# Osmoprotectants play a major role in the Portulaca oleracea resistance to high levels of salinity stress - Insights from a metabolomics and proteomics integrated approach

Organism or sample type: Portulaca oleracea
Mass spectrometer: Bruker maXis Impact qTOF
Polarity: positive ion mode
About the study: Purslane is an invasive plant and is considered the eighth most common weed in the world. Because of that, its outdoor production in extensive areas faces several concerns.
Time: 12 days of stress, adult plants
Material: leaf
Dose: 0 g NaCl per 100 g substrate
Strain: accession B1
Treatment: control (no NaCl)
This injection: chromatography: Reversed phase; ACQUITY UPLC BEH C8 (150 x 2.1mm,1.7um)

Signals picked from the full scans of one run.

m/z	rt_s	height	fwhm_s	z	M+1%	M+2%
305.0	47	8.4e3	5	-	-	-
403.9	47	7.3e3	4	-	-	-
264.0	47	6.6e3	4	-	-	-
302.1	47	5.2e3	4	-	-	-
447.9	47	3.9e3	5	-	-	-
468.9	47	3.5e3	4	-	-	-
470.9	47	3.4e3	4	-	-	-
517.9	47	3.3e3	4	-	-	-
543.9	47	3.3e3	4	-	-	-
88.0	47	8.6e4	6	-	-	-
87.0	47	5.3e4	5	-	-	-
91.0	47	5.0e4	6	-	-	-
97.0	47	4.1e4	6	1	15	-
82.5	47	1.9e4	5	-	-	-
82.0	47	1.3e4	6	-	-	-
164.0	47	1.3e4	6	-	-	-
165.0	47	1.2e4	6	-	-	-
89.5	47	9.0e3	7	-	-	-
583.9	47	5.9e3	4	-	-	-
175.1	47	5.3e3	5	-	-	-
159.0	47	4.9e3	5	-	-	-
83.5	47	3.6e3	6	-	-	-
92.0	47	8.8e3	6	-	-	-
97.0	47	6.7e3	5	-	-	-
83.0	47	6.0e3	5	-	-	-
322.9	50	9.0e3	2	-	-	-
320.9	50	2.5e4	2	1	19	-
236.9	50	7.2e3	2	-	-	-
404.8	50	5.7e3	2	-	-	-
274.9	50	1.1e4	2	-	-	-
458.8	50	5.8e3	2	-	-	-
442.8	50	5.0e3	2	-	-	-
488.8	50	4.9e3	2	-	-	-
472.8	50	4.1e3	2	-	-	-
490.8	50	3.6e3	2	-	-	-
544.7	50	3.5e3	1	-	-	-
290.8	51	3.5e4	2	-	-	-
122.9	51	1.8e4	2	-	-	-
292.8	51	1.0e4	2	-	-	-
542.7	51	6.9e3	2	-	-	-
124.9	51	3.6e3	2	-	-	-
156.0	51	3.7e3	4	-	-	-
179.0	53	3.2e3	4	-	-	-
219.0	54	7.6e3	2	-	-	-
249.0	54	3.9e3	2	-	-	-
304.2	54	5.0e3	3	-	-	-
203.1	54	4.9e3	2	-	-	-
335.0	55	7.2e3	1	-	-	-
314.1	55	3.2e3	2	-	-	-
181.1	55	1.1e4	3	-	-	-
134.0	55	2.1e4	3	-	-	-
184.1	55	9.9e3	2	-	-	-
88.0	55	6.9e3	2	-	-	-
104.1	56	4.0e4	3	1	7	9
335.1	56	2.0e4	3	1	14	-
279.0	56	7.3e3	3	-	-	-
197.0	56	6.3e3	3	-	-	-
99.0	57	1.2e5	3	-	-	-
243.0	57	3.8e3	3	-	-	-
117.0	57	3.6e3	4	-	-	-
416.9	57	3.2e3	3	-	-	-
141.1	58	4.7e3	2	-	-	-
261.0	58	8.1e3	5	-	-	-
258.1	58	4.2e3	3	-	-	-
148.1	59	3.5e4	3	-	-	-
84.0	59	7.1e3	3	-	-	-
102.1	59	6.4e3	3	-	-	-
130.0	59	1.6e4	3	-	-	-
193.1	59	7.3e3	5	-	-	-
293.1	59	7.0e3	2	1	21	-
328.1	59	3.4e3	2	-	-	-
177.1	60	5.7e3	4	-	-	-
187.0	60	4.3e3	4	-	-	-
324.0	60	3.6e3	6	-	-	-
428.0	60	3.4e3	2	-	-	-
338.0	60	4.9e3	3	-	-	-
325.1	60	3.9e3	1	-	-	-
113.0	60	3.3e3	3	-	-	-
195.1	60	4.8e4	3	1	8	-
81.0	60	7.4e3	3	-	-	-
212.1	60	3.6e3	4	-	-	-
109.0	61	2.0e4	3	1	8	-
85.0	61	1.5e4	4	-	-	-
193.0	61	5.9e3	4	-	-	-
145.0	61	4.6e4	4	1	8	-
163.1	61	4.2e4	4	1	8	-
198.1	61	8.9e3	5	-	-	-
157.0	61	4.0e3	6	-	-	-
414.0	61	3.9e3	4	-	-	-
444.0	61	3.5e3	4	-	-	-
175.1	61	3.4e3	4	-	-	-
127.0	61	2.2e4	4	1	9	-
180.1	61	1.5e4	4	1	9	-
247.1	61	7.2e3	3	-	-	-
97.0	61	5.2e3	5	-	-	-
173.0	61	4.4e3	3	-	-	-
322.0	61	3.2e3	4	-	-	-
325.1	62	7.6e3	3	-	-	-
228.1	62	3.3e3	3	-	-	-
203.1	62	7.3e3	5	-	-	-
224.1	63	6.1e3	9	-	-	-
116.1	68	1.3e4	3	-	-	-
138.1	68	3.8e4	3	1	9	-
242.1	69	5.9e3	6	-	-	-
247.0	70	1.1e4	5	1	13	-
161.0	70	4.5e3	6	-	-	-
189.0	70	2.7e4	10	1	12	-
255.1	70	3.4e3	3	-	-	-
207.0	71	5.2e3	8	-	-	-
123.1	71	4.5e3	2	-	-	-
302.1	71	3.2e3	3	-	-	-
360.2	72	1.7e4	3	1	16	-
163.1	72	1.6e4	3	-	-	-
325.1	72	1.0e4	3	1	14	-
145.0	72	1.0e4	3	-	-	-
127.0	72	6.0e3	2	-	-	-
702.3	72	4.3e3	2	1	41	-
153.1	72	7.3e3	3	-	-	-
113.1	72	3.8e3	2	-	-	-
224.1	73	1.4e4	6	1	15	-
365.1	81	4.4e3	14	-	-	-
278.0	85	5.6e3	2	-	-	-
322.0	86	4.6e3	5	-	-	-
135.0	86	4.0e3	6	-	-	-
323.0	87	4.2e3	6	-	-	-
89.0	87	6.9e3	6	-	-	-
157.0	88	4.6e3	6	-	-	-
325.1	102	3.7e3	4	-	-	-
343.1	102	4.7e3	4	-	-	-
522.2	102	3.5e3	5	-	-	-
275.1	104	7.0e3	4	-	-	-
407.0	149	4.4e3	2	-	-	-
215.0	150	1.6e4	11	-	-	-
438.0	151	9.6e3	10	-	-	-
439.0	152	5.4e3	10	1	29	-
157.0	153	2.3e4	7	1	10	-
139.0	153	3.3e4	7	1	9	-
210.1	153	3.1e4	8	1	8	-
111.0	153	1.0e4	7	-	-	-
402.1	153	7.5e3	9	-	-	-
175.0	153	8.8e4	6	1	6	2
129.0	153	4.6e4	7	1	8	-
147.0	153	3.5e4	7	-	-	-
394.0	153	9.5e3	10	1	20	-
308.0	153	3.6e3	7	-	-	-
193.0	154	5.1e4	6	1	8	-
409.0	154	3.7e3	10	-	-	-
407.0	158	3.7e3	5	-	-	-
154.1	159	4.3e3	5	-	-	-
137.1	159	3.5e3	6	-	-	-
187.0	165	5.4e3	6	-	-	-
227.0	165	5.1e3	9	-	-	-
222.1	165	7.3e3	8	-	-	-
168.1	217	9.6e3	9	1	16	-
137.1	218	1.2e4	10	-	-	-
224.1	287	2.6e4	12	1	18	-
664.1	293	7.3e3	4	1	27	-
121.1	294	5.6e3	260	-	-	-
650.2	296	3.3e3	3	-	-	-
166.1	311	3.4e3	4	-	-	-
268.1	319	4.8e3	4	-	-	-
180.1	322	9.3e3	4	1	15	-
664.2	323	5.4e3	4	-	-	-
664.2	341	4.8e3	4	1	32	-
796.3	347	6.6e3	3	1	35	-
287.1	347	4.0e3	5	-	-	-
194.1	354	1.3e4	5	-	-	-
120.1	357	6.8e3	4	-	-	-
796.3	358	5.0e3	3	1	43	-
325.1	359	3.7e3	4	-	-	-
141.1	359	3.3e3	3	-	-	-
164.1	365	2.0e4	3	1	13	-
180.1	366	3.2e3	4	-	-	-
622.2	375	6.3e3	3	1	33	-
343.1	379	4.7e3	3	-	-	-
195.1	381	3.2e3	7	-	-	-
355.1	381	4.1e3	4	-	-	-
182.1	382	4.3e3	3	-	-	-
496.2	383	5.7e3	3	1	31	-
622.2	386	4.8e4	3	1	31	11
620.2	386	3.3e3	3	-	-	-
182.1	389	3.9e3	3	-	-	-
355.1	390	6.8e3	3	-	-	-
121.1	390	6.0e3	109	-	-	-
655.2	391	4.0e3	6	-	-	-
336.1	392	3.7e3	2	-	-	-
221.1	392	4.5e3	4	-	-	-
281.1	393	1.0e4	4	-	-	-
1002.3	393	3.9e3	5	-	-	-
137.1	393	3.2e4	4	1	10	-
263.1	393	1.3e4	4	1	18	-
180.1	393	6.8e3	5	-	-	-
179.1	393	5.1e3	4	-	-	-
332.1	393	5.1e3	4	-	-	-
686.2	393	3.3e3	5	-	-	-
334.1	393	1.5e5	4	1	15	3
155.1	393	2.6e4	5	1	11	-
317.1	393	1.3e4	4	1	22	-
650.3	393	1.0e4	5	1	39	-
145.0	393	4.3e3	4	-	-	-
245.1	393	4.1e3	3	-	-	-
251.1	394	3.2e3	4	-	-	-
339.1	395	1.0e4	7	1	18	-
194.1	396	5.3e3	5	-	-	-
163.0	399	1.0e4	4	-	-	-
208.1	403	4.2e3	4	-	-	-
239.1	409	4.7e3	4	-	-	-
338.1	410	7.7e3	4	1	24	-
147.0	414	4.1e3	4	-	-	-
205.1	416	5.4e3	4	-	-	-
188.1	416	1.6e4	4	1	14	-
318.2	420	5.3e3	3	-	-	-
323.1	421	4.3e3	4	-	-	-
121.1	421	5.7e3	338	-	-	-
815.3	429	3.3e3	4	-	-	-
283.2	430	5.9e3	4	-	-	-
147.0	435	9.3e3	8	-	-	-
194.1	437	5.7e3	4	-	-	-
360.1	443	4.5e3	4	-	-	-
208.1	443	4.3e3	4	-	-	-
223.1	445	5.0e3	3	-	-	-
255.1	445	7.5e3	4	1	19	-
434.2	445	5.1e3	3	-	-	-
163.0	446	3.6e3	5	-	-	-
177.1	448	4.0e3	7	-	-	-
147.0	450	4.3e3	4	-	-	-
372.1	452	5.1e3	4	-	-	-
333.1	452	7.8e3	4	1	22	-
350.1	453	2.1e5	3	1	17	5
699.2	453	2.2e4	3	1	38	20
106.1	453	2.0e4	3	1	9	-
160.0	453	1.5e4	3	1	15	-
192.0	453	1.4e4	3	1	14	-
191.1	453	7.3e3	4	-	-	-
174.1	453	1.5e4	3	-	-	-
388.1	453	4.1e3	4	-	-	-
738.3	454	7.3e3	3	1	36	18
411.2	455	5.1e3	3	-	-	-
147.0	459	5.0e3	5	-	-	-
209.1	460	1.0e4	4	1	17	-
374.1	460	3.6e3	1	-	-	-
195.1	462	1.5e4	4	1	15	-
379.1	462	9.6e3	4	1	22	-
175.1	462	4.4e3	3	-	-	-
374.1	462	2.0e4	3	1	20	-
177.1	462	8.1e3	3	1	20	-
395.1	462	4.4e3	4	-	-	-
427.1	465	3.9e3	4	-	-	-
406.2	465	1.2e4	5	1	28	-
411.2	465	9.5e3	5	1	30	-
227.1	465	2.0e4	6	1	18	-
225.1	466	6.3e3	3	-	-	-
409.2	466	4.4e3	4	-	-	-
181.0	468	3.7e3	4	-	-	-
149.0	470	5.4e3	14	-	-	-
225.1	474	3.8e3	3	-	-	-
207.1	474	3.5e3	4	-	-	-
641.2	477	3.6e3	4	1	39	-
487.1	477	3.6e3	3	-	-	-
177.1	480	4.7e3	4	-	-	-
209.1	484	1.2e4	3	1	16	-
406.2	484	3.6e3	3	-	-	-
411.2	484	3.8e3	3	-	-	-
375.1	486	4.0e3	5	-	-	-
345.1	486	7.2e3	5	1	35	-
990.3	487	6.6e3	4	1	49	20
382.1	498	8.1e3	3	1	21	-
858.2	501	4.2e3	4	1	51	-
828.2	501	3.3e3	4	-	-	-
223.1	502	4.5e3	4	-	-	-
268.1	502	3.7e3	4	-	-	-
225.1	503	5.7e3	5	-	-	-
177.1	504	4.5e3	3	-	-	-
1004.3	506	1.9e4	4	-	-	-
289.2	516	4.1e3	3	-	-	-
1004.3	516	3.2e3	4	-	-	-
374.1	521	4.4e3	4	1	27	-
842.3	522	7.0e3	4	1	52	-
339.1	522	3.9e3	4	-	-	-
872.3	527	4.3e3	4	1	57	-
267.1	528	4.2e3	4	-	-	-
221.1	531	2.5e4	4	1	14	-
418.2	531	1.4e4	4	1	25	-
383.2	531	8.5e3	4	1	26	-
423.2	531	4.8e3	4	-	-	-
219.1	536	5.3e3	4	-	-	-
237.1	536	4.5e3	4	-	-	-
249.1	538	3.2e3	4	-	-	-
354.2	539	5.5e3	3	-	-	-
338.2	550	8.1e3	3	1	28	-
320.2	551	1.3e4	4	1	25	-
375.2	551	3.5e3	4	-	-	-
343.1	551	3.2e3	4	-	-	-
269.1	552	4.1e3	4	-	-	-
693.3	552	3.6e3	4	1	47	-
538.2	555	4.7e3	4	1	44	-
393.1	558	3.7e3	3	-	-	-
388.2	558	9.0e3	4	1	25	-
746.3	560	3.7e3	4	1	49	-
371.1	563	3.7e3	4	-	-	-
366.2	563	6.5e3	3	-	-	-
325.1	567	3.9e3	5	-	-	-
579.2	567	3.6e3	4	1	49	-
455.2	573	4.1e3	3	-	-	-
271.2	574	9.8e3	4	1	16	-
253.1	574	4.5e3	3	-	-	-
695.3	578	3.5e3	4	-	-	-
725.3	580	3.4e3	4	-	-	-
695.3	585	4.9e3	4	1	43	-
383.2	590	5.0e3	4	-	-	-
522.3	590	3.4e3	4	1	44	-
441.2	591	9.8e3	4	1	27	-
401.2	591	7.7e3	4	1	31	-
221.2	591	3.7e3	3	-	-	-
419.2	592	3.5e3	4	-	-	-
324.2	594	4.0e3	4	-	-	-
693.3	598	6.2e3	4	1	39	-
340.2	600	1.0e4	4	1	25	-
362.2	601	3.6e3	5	-	-	-
304.2	602	1.3e4	4	1	21	-
276.2	602	3.6e3	4	-	-	-
322.2	602	1.5e4	4	1	19	-
430.2	614	5.6e3	4	1	32	-
343.1	617	1.0e4	4	1	19	-
325.1	617	8.4e3	5	1	20	-
563.2	618	4.1e3	4	1	30	-
580.2	618	3.4e3	4	-	-	-
163.0	618	3.6e3	5	-	-	-
326.2	635	4.3e4	4	1	20	4
488.3	635	9.8e3	4	1	34	-
308.2	635	7.8e3	4	1	19	-
510.3	635	4.5e3	4	1	30	-
357.1	659	4.8e3	4	-	-	-
339.1	660	3.3e3	5	-	-	-
420.2	676	1.0e4	4	1	21	-
425.2	676	6.2e3	5	1	29	-
249.1	676	3.3e3	6	-	-	-
284.1	677	4.3e3	5	-	-	-
137.1	677	8.2e3	6	-	-	-
322.2	688	5.6e3	5	1	32	-
226.2	696	1.7e4	5	1	18	-
84.1	726	9.2e3	310	-	-	-
102.1	740	3.4e3	149	-	-	-
193.2	754	4.2e3	8	-	-	-
250.2	756	3.6e3	9	-	-	-
228.2	758	6.2e3	10	-	-	-
211.2	758	3.6e3	9	-	-	-
158.2	767	3.5e3	7	-	-	-
98.5	774	5.5e3	71	-	-	-
256.3	778	4.2e3	4	-	-	-
87.0	783	9.1e3	131	-	-	-
96.0	791	6.5e3	110	-	-	-
193.0	795	1.4e4	5	-	-	-
211.0	796	8.5e3	4	-	-	-
193.0	817	1.3e4	4	-	-	-
211.0	818	9.3e3	4	-	-	-
118.1	825	1.1e4	353	-	-	-
288.3	827	3.5e3	4	-	-	-
118.1	829	1.1e4	4	-	-	-
118.1	832	1.1e4	5	-	-	-
451.2	833	4.3e3	27	-	-	-
118.1	836	1.0e4	5	-	-	-
167.1	841	3.4e3	4	-	-	-
118.1	843	1.0e4	3	-	-	-
118.1	845	9.9e3	3	-	-	-
118.1	851	1.1e4	5	-	-	-
456.1	851	3.6e3	7	-	-	-
345.1	853	5.0e3	5	1	29	-
305.1	853	1.5e5	5	1	17	3
323.1	853	3.5e4	5	1	22	4
479.1	853	5.3e3	8	1	36	-
719.2	853	4.1e3	5	1	41	-
193.0	853	3.3e3	6	-	-	-
118.1	853	1.0e4	3	-	-	-
394.1	853	1.0e4	7	-	-	-
461.1	853	4.4e3	7	1	30	-
396.1	853	4.1e3	8	-	-	-
240.1	853	3.3e3	6	-	-	-
284.3	854	1.1e4	12	1	28	-
538.0	854	4.4e3	8	-	-	-
354.3	855	6.1e3	5	1	23	-
175.1	855	3.5e3	5	-	-	-
118.1	859	1.0e4	5	-	-	-
451.2	866	3.3e3	20	-	-	-
97.0	867	2.3e4	82	-	-	-
118.1	870	1.0e4	14	-	-	-
89.0	870	5.2e3	40	-	-	-
144.0	872	3.7e3	20	-	-	-
106.0	873	1.0e4	63	-	-	-
99.5	874	1.3e4	66	-	-	-
111.0	876	4.0e3	42	-	-	-
98.0	876	9.2e3	68	-	-	-
109.5	877	7.3e3	38	-	-	-
100.5	878	6.0e3	38	-	-	-
263.9	878	3.3e3	45	-	-	-
108.5	879	1.6e4	47	-	-	-
88.0	879	1.4e4	71	-	-	-
107.0	881	4.2e3	46	-	-	-
116.0	881	3.4e3	43	-	-	-
338.3	883	1.3e4	21	1	31	-
